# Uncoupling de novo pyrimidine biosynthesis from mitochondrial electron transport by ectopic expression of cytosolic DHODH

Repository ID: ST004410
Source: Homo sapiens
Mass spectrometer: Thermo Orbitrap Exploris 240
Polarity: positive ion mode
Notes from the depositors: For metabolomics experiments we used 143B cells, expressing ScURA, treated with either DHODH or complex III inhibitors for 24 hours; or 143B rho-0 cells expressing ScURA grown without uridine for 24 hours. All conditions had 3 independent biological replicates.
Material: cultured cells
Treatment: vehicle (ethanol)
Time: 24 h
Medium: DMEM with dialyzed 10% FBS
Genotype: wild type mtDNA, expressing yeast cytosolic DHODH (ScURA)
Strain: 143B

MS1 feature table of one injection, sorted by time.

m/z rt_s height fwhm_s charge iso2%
578.776 525 8.4e4 7 - -
815.330 525 7.5e4 14 - -
747.637 525 7.4e4 8 - -
815.422 525 7.0e4 20 - -
454.816 525 7.0e4 24 - -
90.091 526 2.0e5 36 - -
353.921 526 1.1e5 25 - -
248.088 526 9.0e4 10 - -
476.827 526 7.1e4 22 - -
336.894 527 7.3e5 24 1 -
433.887 527 6.4e5 22 - -
136.062 527 3.4e5 9 - -
842.202 527 2.4e5 21 - -
492.008 527 1.5e5 9 - -
658.742 527 1.4e5 20 - -
573.820 527 1.3e5 19 - -
556.794 527 1.3e5 19 - -
815.603 527 8.3e4 7 - -
636.760 527 7.0e4 15 - -
146.980 528 6.7e5 20 1 -
653.787 528 1.4e5 14 - -
336.077 528 6.4e4 11 - -
605.896 529 9.1e4 15 - -
332.885 529 7.5e4 27 - -
618.700 530 1.3e5 5 - -
338.077 530 1.2e5 9 - -
720.080 530 1.1e5 16 - -
849.866 530 6.2e4 10 - -
335.074 531 6.2e5 11 - -
116.011 531 3.3e5 12 - -
414.884 531 2.5e5 25 - -
294.905 531 7.0e4 25 - -
196.961 532 7.4e5 13 - -
392.915 532 2.8e5 13 - -
294.938 532 2.3e5 12 - -
409.942 532 1.7e5 12 - -
507.919 532 1.5e5 13 - -
311.965 532 1.4e5 11 - -
588.869 532 1.2e5 11 - -
213.988 532 1.2e5 10 - -
711.793 532 1.1e5 16 - -
190.957 532 1.0e5 15 - -
357.934 532 8.7e4 16 - -
766.546 533 1.5e5 9 - -
490.892 533 1.3e5 13 - -
188.958 533 1.0e5 15 - -
774.237 533 8.9e4 8 - -
335.932 533 6.9e4 23 - -
630.447 533 6.2e4 6 - -
203.007 533 6.1e4 23 - -
766.777 534 2.5e5 12 - -
830.508 534 2.4e5 7 - -
193.998 534 1.7e5 24 - -
391.884 534 1.1e5 23 - -
373.912 534 7.4e4 27 - -
295.903 534 7.4e4 21 - -
664.608 534 7.1e4 8 - -
413.897 534 7.0e4 25 - -
350.858 534 6.1e4 24 - -
712.008 535 2.4e5 18 - -
293.907 535 1.9e5 19 - -
139.988 535 1.7e5 14 - -
720.223 535 9.2e4 13 - -
549.400 535 8.7e4 9 - -
720.366 535 8.1e4 8 - -
840.092 535 7.6e4 10 - -
392.882 535 7.1e4 25 - -
664.675 535 6.8e4 10 - -
333.931 535 6.4e4 24 - -
205.082 536 4.5e5 10 - -
766.623 536 2.0e5 18 - -
225.070 536 1.5e5 13 - -
448.835 536 1.2e5 26 - -
236.957 536 9.5e4 28 - -
712.151 536 1.8e5 32 - -
322.017 536 1.2e5 13 - -
630.196 536 9.6e4 8 - -
141.983 536 7.2e4 13 - -
719.006 536 6.8e4 7 - -
474.948 537 9.1e5 15 1 43
712.080 537 2.1e5 18 - -
316.904 537 1.7e5 25 - -
694.848 537 1.6e5 12 - -
207.005 537 1.5e5 8 - -
712.294 537 1.4e5 11 - -
500.023 537 1.1e5 8 - -
380.964 537 7.6e4 15 - -
278.994 538 1.0e6 14 1 40
320.021 538 3.0e5 13 - -
712.222 538 2.2e5 5 - -
276.155 538 1.2e5 9 - -
712.366 538 8.7e4 21 - -
696.843 538 6.9e4 11 - -
482.997 538 6.6e4 9 - -
109.028 539 3.8e5 9 - -
767.008 539 1.5e5 12 - -
766.469 539 1.0e5 16 - -
382.959 539 9.8e4 8 - -
400.949 539 9.5e4 11 - -
160.043 540 1.5e5 14 - -
